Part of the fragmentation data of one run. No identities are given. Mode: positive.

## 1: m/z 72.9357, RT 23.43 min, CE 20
55.932  1000; 72.936  465; 48.287  105; 61.688  105; 64.940  105

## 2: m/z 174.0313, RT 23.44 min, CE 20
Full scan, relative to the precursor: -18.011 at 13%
55.935  1000; 49.589  173; 53.497  173; 62.769  173; 68.512  173; 79.675  173; 84.763  173; 93.311  173; 94.897  173; 97.690  173
110.604  173; 130.805  173; 168.437  173

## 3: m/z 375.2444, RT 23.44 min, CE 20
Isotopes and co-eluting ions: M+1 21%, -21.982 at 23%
375.245  1000; 322.902  88; 251.024  78; 312.292  76; 359.243  49; 258.916  39; 101.868  18; 159.085  18; 171.993  18; 179.881  18
263.931  18; 344.386  18; 346.413  18

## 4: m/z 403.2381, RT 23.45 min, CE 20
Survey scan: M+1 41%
403.241  1000; 177.978  216; 386.246  179; 283.849  154; 147.148  56; 166.006  56; 176.935  56; 199.899  56; 203.901  56; 209.979  56
247.975  56; 275.160  56; 357.752  56; 360.030  56; 377.981  56

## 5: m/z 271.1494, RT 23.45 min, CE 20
43.052  1000; 120.078  639; 228.977  603; 71.952  554; 131.002  446; 160.910  434; 87.971  398; 229.026  325; 59.047  301; 90.901  277
125.943  205; 60.062  108; 98.010  108; 147.917  108; 252.760  108

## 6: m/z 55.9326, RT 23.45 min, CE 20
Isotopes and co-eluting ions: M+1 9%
55.934  1000; 49.988  92

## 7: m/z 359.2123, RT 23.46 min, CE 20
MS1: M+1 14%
57.068  1000; 185.926  619; 153.018  556; 112.962  508; 166.931  508; 359.216  444; 351.074  159; 45.009  143; 66.000  143; 93.078  143
172.996  143; 199.901  143; 225.959  143; 331.380  143; 352.908  143

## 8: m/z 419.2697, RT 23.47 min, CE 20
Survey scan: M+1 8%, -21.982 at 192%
419.266  1000; 222.901  534; 244.002  534; 255.863  375; 313.300  330; 290.876  182; 54.043  102; 68.907  102; 69.087  102; 137.108  102
186.819  102; 210.977  102; 241.729  102; 245.177  102; 247.921  102; 297.924  102; 316.266  102; 388.888  102

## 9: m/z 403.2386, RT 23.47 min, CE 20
403.236  1000; 284.875  638; 221.787  238; 68.918  112; 85.087  112; 86.084  112; 116.913  112; 122.881  112; 196.963  112; 301.680  112
339.990  112; 350.741  112

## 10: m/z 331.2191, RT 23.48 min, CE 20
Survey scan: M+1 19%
331.220  1000; 55.934  688; 67.052  527; 179.911  516; 168.923  484; 201.967  462; 207.945  419; 239.231  376; 43.017  365; 238.886  365
148.919  312; 241.952  290; 313.271  258; 247.203  161; 315.985  161; 97.894  97; 138.940  97; 158.198  97; 210.147  97; 220.815  97
258.985  97; 304.893  97; 323.343  97

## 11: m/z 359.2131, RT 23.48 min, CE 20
55.933  1000; 300.295  625; 85.026  589; 207.988  571; 90.900  536; 128.043  179; 72.026  161; 92.993  161; 96.064  161; 121.890  161
126.048  161; 148.894  161; 148.999  161; 178.077  161; 256.172  161; 261.823  161; 280.968  161; 316.207  161; 322.711  161; 336.129  161

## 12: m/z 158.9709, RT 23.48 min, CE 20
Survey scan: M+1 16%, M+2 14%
55.933  1000; 56.942  405; 55.944  191; 65.913  52; 97.881  52; 104.113  52; 123.859  52; 134.894  52; 144.059  52

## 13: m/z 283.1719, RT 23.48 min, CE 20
45.033  1000; 41.043  516; 150.024  500; 133.082  428; 55.055  357; 43.053  333; 118.063  333; 90.058  286; 197.027  270; 265.245  270
69.069  238; 194.998  182; 44.012  167; 43.850  159; 175.944  127; 45.070  119

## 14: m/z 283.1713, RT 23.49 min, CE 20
45.032  1000; 41.038  980; 57.068  733; 55.055  433; 247.164  420; 105.028  280; 57.033  273; 138.962  273; 45.040  227; 141.000  220
191.175  187; 163.145  160; 205.084  153; 229.084  153; 42.206  60; 45.148  60; 60.977  60; 76.792  60

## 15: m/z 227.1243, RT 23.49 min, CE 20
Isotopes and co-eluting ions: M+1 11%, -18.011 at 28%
43.054  1000; 170.908  500; 104.936  375; 152.118  188; 162.830  188; 208.129  188; 220.157  188

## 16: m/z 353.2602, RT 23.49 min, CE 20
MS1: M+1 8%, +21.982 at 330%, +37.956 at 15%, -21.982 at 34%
61.038  1000; 45.032  946; 228.982  469; 158.917  441; 331.208  360; 313.906  324; 226.122  315; 310.964  279; 293.196  270; 271.931  117
44.965  81; 87.911  81; 88.123  81; 135.931  81; 168.086  81; 245.177  81; 254.733  81; 289.906  81; 321.081  81; 350.803  81

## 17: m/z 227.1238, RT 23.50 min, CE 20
53.037  1000; 182.990  431; 46.046  155; 77.923  155; 78.067  155; 88.861  155; 126.840  155; 136.167  155; 224.902  155

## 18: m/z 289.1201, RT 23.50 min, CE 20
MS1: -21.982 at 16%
261.215  1000; 129.062  860; 132.971  780; 122.969  680; 63.049  180; 148.097  180; 163.858  180; 212.948  180; 216.090  180; 221.179  180
264.232  180

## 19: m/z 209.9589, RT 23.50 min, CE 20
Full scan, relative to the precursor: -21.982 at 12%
167.991  1000; 116.906  746; 70.063  603; 45.039  143; 53.978  143; 64.957  143; 99.957  143; 111.904  143; 139.830  143; 165.177  143
184.151  143; 189.782  143; 197.842  143

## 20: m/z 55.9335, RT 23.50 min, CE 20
55.933  1000; 53.938  130; 51.838  49

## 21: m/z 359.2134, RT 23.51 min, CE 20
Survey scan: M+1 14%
57.071  1000; 214.827  672; 166.929  641; 172.859  641; 184.942  547; 269.914  469; 210.934  375; 298.882  359; 218.146  156; 42.049  141
67.023  141; 70.035  141; 102.987  141; 113.956  141; 207.889  141; 219.986  141; 269.206  141; 297.127  141; 309.013  141; 347.807  141
355.410  141

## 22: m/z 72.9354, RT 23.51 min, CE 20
55.932  1000; 42.003  391; 53.490  391; 57.298  391; 63.850  391; 68.962  391; 70.651  391

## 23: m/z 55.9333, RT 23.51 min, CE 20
55.933  1000; 45.294  34

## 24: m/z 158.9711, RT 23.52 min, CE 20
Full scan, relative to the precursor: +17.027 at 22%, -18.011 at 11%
56.942  1000; 55.933  238; 53.937  227; 88.932  172; 45.064  35; 56.963  35; 119.143  35; 123.115  35; 136.012  35; 150.078  35
151.959  35

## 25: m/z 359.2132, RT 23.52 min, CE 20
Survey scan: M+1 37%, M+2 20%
61.038  1000; 57.069  816; 177.909  460; 192.932  447; 359.213  368; 61.047  132; 104.870  118; 135.131  118; 176.927  118; 225.133  118
250.785  118; 302.956  118

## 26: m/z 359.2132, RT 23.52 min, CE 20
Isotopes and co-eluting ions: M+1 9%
359.217  1000; 186.915  556; 83.019  508; 61.039  460; 211.956  444; 222.933  381; 53.967  143; 156.977  143; 182.037  143; 191.823  143
211.165  143; 329.340  143; 350.832  143; 357.267  143

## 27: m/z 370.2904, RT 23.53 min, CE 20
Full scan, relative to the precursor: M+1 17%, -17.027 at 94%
45.028  1000; 61.038  857; 59.031  821; 147.116  643; 227.125  619; 206.958  571; 71.085  560; 100.020  536; 209.115  393; 231.894  393
311.305  250; 75.064  107; 76.974  107; 88.877  107; 97.062  107; 98.012  107; 99.093  107; 117.078  107; 188.138  107; 225.940  107
235.740  107; 326.971  107; 344.736  107; 357.205  107

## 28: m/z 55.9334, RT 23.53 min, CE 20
55.932  1000; 45.701  257; 52.937  257

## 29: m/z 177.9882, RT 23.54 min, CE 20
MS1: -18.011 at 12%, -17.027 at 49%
43.016  1000; 72.940  949; 47.985  231; 48.754  231; 75.206  231; 102.245  231; 108.837  231; 121.239  231; 126.274  231; 127.235  231
128.623  231

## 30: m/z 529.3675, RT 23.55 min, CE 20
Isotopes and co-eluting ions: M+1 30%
53.038  1000; 315.174  875; 45.033  804; 292.957  732; 269.839  714; 235.132  536; 387.953  482; 380.908  428; 466.747  339; 85.096  161
156.995  161; 197.012  161; 213.124  161; 216.030  161; 240.791  161; 305.036  161; 307.956  161; 320.906  161; 360.704  161; 370.767  161
382.308  161; 382.775  161; 394.125  161; 410.370  161; 444.019  161; 455.411  161; 480.701  161; 502.522  161

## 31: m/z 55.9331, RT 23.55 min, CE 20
55.934  1000; 55.202  117

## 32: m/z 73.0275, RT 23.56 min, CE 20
62.639  1000

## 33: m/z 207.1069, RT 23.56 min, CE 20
107.053  1000; 65.037  768; 182.993  732; 123.985  161; 130.848  161; 168.198  161; 192.917  161

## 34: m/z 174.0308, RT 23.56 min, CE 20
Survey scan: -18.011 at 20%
63.000  1000; 55.935  943; 138.111  170

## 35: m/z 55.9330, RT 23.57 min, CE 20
55.939  1000; 55.933  932; 54.567  205

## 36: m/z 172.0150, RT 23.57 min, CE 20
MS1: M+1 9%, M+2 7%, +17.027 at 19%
55.053  1000; 55.934  882; 41.972  132; 72.912  132; 145.902  132; 153.108  132

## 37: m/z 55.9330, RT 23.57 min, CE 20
55.933  1000; 52.353  88

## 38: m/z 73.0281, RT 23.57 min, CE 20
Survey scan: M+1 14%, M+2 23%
55.934  1000; 55.940  591; 60.161  136

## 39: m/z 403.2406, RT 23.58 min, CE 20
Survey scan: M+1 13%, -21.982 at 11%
403.237  1000; 295.801  522; 261.945  360; 47.982  81; 104.920  81; 111.900  81; 124.013  81; 134.883  81; 156.114  81; 183.214  81
221.958  81; 297.734  81; 302.970  81; 311.688  81; 328.223  81; 344.943  81

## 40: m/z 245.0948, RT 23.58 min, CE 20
183.006  1000; 129.960  640; 41.046  442; 45.929  105; 64.001  105; 86.099  105; 120.875  105; 136.167  105; 147.119  105; 150.938  105
165.029  105; 184.220  105; 201.998  105; 212.863  105

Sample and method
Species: Homo sapiens
Instrument: Bruker TIMS tof MS
Run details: extract: untreated raw urine; material: urine; factor: Metabolite peak Area; chromatography: Reversed phase; Bruker Intensity Solo 1.8 C18-2 (2.1 × 100 mm 1.8 μm 90 Å); sample source: Urine
Dataset: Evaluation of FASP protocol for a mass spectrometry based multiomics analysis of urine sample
